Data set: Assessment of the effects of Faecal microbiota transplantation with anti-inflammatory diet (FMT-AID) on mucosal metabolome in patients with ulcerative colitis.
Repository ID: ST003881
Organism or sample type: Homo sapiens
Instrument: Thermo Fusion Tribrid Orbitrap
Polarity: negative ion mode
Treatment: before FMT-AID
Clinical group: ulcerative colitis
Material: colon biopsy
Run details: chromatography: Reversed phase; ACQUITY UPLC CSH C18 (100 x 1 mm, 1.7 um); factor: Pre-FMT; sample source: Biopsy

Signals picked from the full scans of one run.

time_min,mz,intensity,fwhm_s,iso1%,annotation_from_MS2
0.91,144.9234,1.5e5,12,-,
0.91,253.0502,1.4e5,21,-,
0.91,333.0594,1.3e5,26,-,
0.91,180.8999,1.0e5,12,-,
0.94,96.9695,7.0e6,7,-,H2O4P-
0.94,194.9466,5.9e6,14,0,
0.94,259.0226,3.8e6,35,7,
0.94,176.9359,2.2e6,14,-,
0.94,356.9995,1.8e6,14,6,C6H15O13P2-
0.94,292.9236,1.8e6,11,-,
0.94,78.9589,8.8e5,32,-,
0.94,136.8916,6.0e5,11,-,
0.94,196.8949,5.3e5,12,-,
0.94,289.0332,4.2e5,33,7,C7H14O10P-
0.94,454.9765,2.9e5,11,6,
0.94,229.0120,2.7e5,41,5,
0.94,216.9285,2.3e5,14,-,
0.94,412.8824,2.0e5,11,-,
0.94,366.0267,1.7e5,28,9,
0.94,387.0101,1.6e5,14,-,
0.94,504.0528,1.4e5,11,10,
0.94,390.9005,1.3e5,11,-,
0.97,80.9747,2.1e6,11,1,
0.97,134.9432,6.3e5,26,-,
0.97,178.9516,5.0e5,23,-,
0.97,96.9601,3.2e5,16,-,
0.97,314.9055,2.8e5,11,-,
0.97,135.8946,2.3e5,12,6,
0.97,153.8685,2.1e5,16,-,
0.97,252.9885,1.8e5,25,-,
0.97,194.9376,1.8e5,11,-,
0.97,276.9287,1.5e5,12,-,
0.97,398.0261,1.5e5,23,-,
0.97,155.8655,1.4e5,16,-,
0.97,160.9410,1.3e5,23,-,
0.97,326.9890,1.2e5,21,-,
0.97,519.0525,1.1e5,12,-,
0.97,132.9001,1.0e5,12,-,
0.97,381.8118,9.5e4,11,-,
0.99,134.8945,2.1e6,7,-,
0.99,230.9912,5.8e5,5,-,C4H8O9P-
0.99,393.0441,1.6e5,7,-,
0.99,252.9733,1.2e5,16,-,
0.99,257.8113,1.2e5,44,-,
1.02,133.0141,9.0e6,9,4,
1.02,96.9695,6.3e6,16,-,H2O4P-
1.02,183.0160,5.8e5,12,5,C5H3N4O4-
1.02,115.0035,5.2e5,9,4,
1.02,146.0458,4.8e5,7,-,
1.02,304.1152,9.5e4,7,-,
1.05,89.0243,7.7e6,12,3,C3H5O3-
1.05,275.0887,3.0e6,11,-,C10H15N2O7-
1.05,167.0210,2.9e6,5,5,
1.05,132.9462,1.4e6,7,-,
1.05,322.0447,1.0e6,7,9,
1.05,111.0199,6.2e5,9,4,
1.05,171.0078,5.2e5,7,-,C5H4ClN4O-
1.05,420.0217,3.1e5,7,-,
1.05,187.0013,3.1e5,27,-,C3H8O7P-
1.05,128.0352,2.6e5,7,-,
1.05,173.0049,2.0e5,5,-,
1.05,136.0344,1.9e5,11,-,
1.05,350.1095,1.6e5,7,-,
1.08,279.0391,2.8e6,12,9,
1.08,80.9746,2.3e6,18,-,
1.08,151.0260,1.4e6,7,6,
1.08,341.0393,1.1e6,12,9,
1.08,82.9718,5.9e5,32,-,
1.08,300.0492,3.4e5,51,-,
1.08,243.0624,3.3e5,12,11,
1.08,289.0683,2.7e5,16,11,
1.08,249.0032,2.2e5,7,-,
1.08,325.0445,1.5e5,12,-,
1.08,243.8134,9.6e4,25,-,
1.11,110.9851,3.2e5,39,-,
1.11,259.8083,1.0e5,44,-,
1.14,155.0114,7.2e5,42,3,C3H8O5P-
1.14,297.0148,1.1e5,35,-,
1.20,197.0221,2.7e5,44,5,
1.20,153.8685,2.4e5,28,-,
1.20,155.8656,1.5e5,28,-,
1.26,91.0035,2.9e6,7,-,
1.26,80.9747,1.6e6,7,-,
1.29,89.0243,3.7e6,7,-,C3H5O3-
1.29,199.0377,5.9e5,46,6,
1.38,89.0243,3.5e6,7,-,C3H5O3-
1.38,96.9695,3.1e6,12,-,H2O4P-
1.41,154.9282,3.9e5,41,-,
1.41,156.9252,1.3e5,41,-,
1.41,221.8345,9.7e4,44,-,
1.47,89.0243,3.7e6,23,-,C3H5O3-
1.47,213.8893,2.2e5,32,-,
1.50,215.8864,1.4e5,34,-,
1.50,146.9830,1.2e5,20,-,
1.56,91.0035,4.0e6,12,-,
1.56,174.0408,5.8e5,18,6,
1.56,322.0448,2.4e5,18,9,
1.64,193.8157,2.3e5,43,-,
1.67,201.8020,4.9e5,43,-,
1.67,92.9279,2.1e5,44,-,
1.70,197.8081,4.8e6,43,-,
1.70,91.0036,4.1e6,7,-,
1.70,195.8112,3.9e6,43,-,
1.70,199.8050,2.3e6,43,-,
1.70,94.9249,1.3e5,43,-,
1.70,215.8686,1.3e5,36,-,
1.70,198.8084,1.1e5,43,14,
1.70,183.0160,1.0e5,27,-,
1.73,167.0210,5.7e5,11,5,Uric acid; C5H4N4O3 [M-H]-
1.73,164.9273,1.6e5,30,-,
1.73,154.8985,1.4e5,30,-,
1.73,160.8420,1.2e5,50,-,
1.73,441.6815,9.7e4,20,-,
1.79,89.0243,1.8e6,12,-,
1.79,116.9285,8.5e5,14,-,
1.79,80.9747,7.7e5,11,-,
1.79,102.9567,1.2e5,32,-,
1.82,128.0352,1.8e6,7,-,
1.82,225.8974,1.1e5,30,-,
1.82,171.0079,1.0e5,11,-,
1.85,135.0311,1.2e6,11,5,
1.85,303.0504,1.7e5,16,11,
1.85,209.8339,1.5e5,34,-,
1.88,205.8397,4.8e5,36,2,
1.91,185.9940,2.5e5,12,6,
1.94,257.8193,5.0e5,11,-,
1.94,255.8223,4.8e5,11,-,
1.94,288.8770,3.5e5,9,-,
1.94,290.8741,3.5e5,9,-,
1.94,259.8163,1.6e5,11,-,
1.94,292.8711,1.0e5,9,-,
1.94,226.0123,1.0e5,16,-,
1.97,128.0352,6.6e6,12,0,
1.97,116.9284,1.0e6,14,-,
1.97,191.0197,9.4e5,30,7,Citric acid; C6H8O7 [M-H]-
1.97,129.0385,3.6e5,16,11,
1.97,160.0614,1.2e5,16,-,C6H10NO4-
1.97,279.0600,1.0e5,12,-,
2.00,91.0035,4.5e6,21,-,
2.00,196.0227,3.5e5,16,7,
2.00,134.8945,1.6e5,11,-,
2.00,214.9882,1.1e5,28,-,
2.00,257.9934,1.0e5,16,-,
2.03,289.9369,1.5e5,34,9,
2.09,117.0192,8.1e5,11,-,
2.15,225.0170,4.0e5,16,7,
2.15,242.0072,2.2e5,16,6,C5H9NO8P-
2.18,91.0035,4.9e6,12,-,
2.21,117.0191,1.0e6,14,4,
2.21,151.0260,9.9e5,11,-,
2.24,247.0937,1.3e5,20,10,C9H15N2O6-
2.27,115.0035,8.6e5,21,5,C4H3O4-
2.30,151.0260,1.4e6,9,5,
2.33,91.0035,4.9e6,14,-,
2.33,112.9855,6.8e5,27,-,
2.33,182.9911,1.1e5,32,-,
2.38,89.0243,1.9e6,21,-,C3H5O3-
2.41,146.9658,2.4e5,36,-,
2.47,89.0243,1.8e6,11,-,C3H5O3-
2.47,350.1094,5.4e5,62,15,C13H20NO10-
2.47,329.0853,1.6e5,21,12,
2.47,248.0541,1.1e5,12,-,C10H11NNaO5-
2.50,312.0951,5.1e5,30,12,
2.53,130.0508,3.1e5,20,5,C5H8NO3-
2.56,91.0035,5.1e6,16,-,
2.56,89.0242,1.9e6,7,-,C3H5O3-
2.56,554.1235,1.0e5,25,23,
2.59,289.0679,2.2e6,16,12,
2.59,243.0624,1.7e6,16,10,
2.59,306.0581,1.2e6,18,10,
2.59,279.0391,5.9e5,16,10,
2.59,311.0498,1.5e5,14,12,
2.68,89.0243,1.9e6,9,-,C3H5O3-
2.77,112.9854,8.3e5,20,-,
2.86,116.9284,1.1e6,12,-,
2.86,75.0086,8.2e5,69,-,
2.89,91.0035,5.2e6,20,-,
2.89,105.0192,1.8e5,126,-,C3H5O4-
2.98,103.0399,2.6e5,18,5,C4H7O3-
3.01,282.0845,6.4e5,21,10,Guanosine; C10H13N5O5 [M-H]-
3.04,267.0737,5.2e6,21,11,
3.04,335.0611,4.9e5,25,13,
3.04,330.0693,1.7e5,20,11,
3.04,303.0504,1.5e5,21,11,
3.04,535.1546,1.3e5,12,20,C20H23N8O10-
3.12,96.9599,4.1e5,281,-,HO4S-
3.18,89.0243,1.9e6,9,-,
3.21,91.0035,5.3e6,20,-,
3.21,116.9284,1.2e6,25,-,
3.24,89.0242,1.9e6,9,-,
3.24,611.1450,7.1e5,16,21,
3.24,633.1271,1.3e5,16,22,
3.33,112.9855,9.3e5,30,-,
3.36,207.9312,3.1e5,119,-,
3.39,338.9889,2.9e5,258,-,C6H13O12P2-
3.42,91.0035,5.4e6,7,-,
3.42,174.9560,7.8e5,89,-,
3.45,89.0242,1.9e6,23,-,
3.45,235.9262,5.2e5,318,-,
3.51,91.0035,5.3e6,7,-,
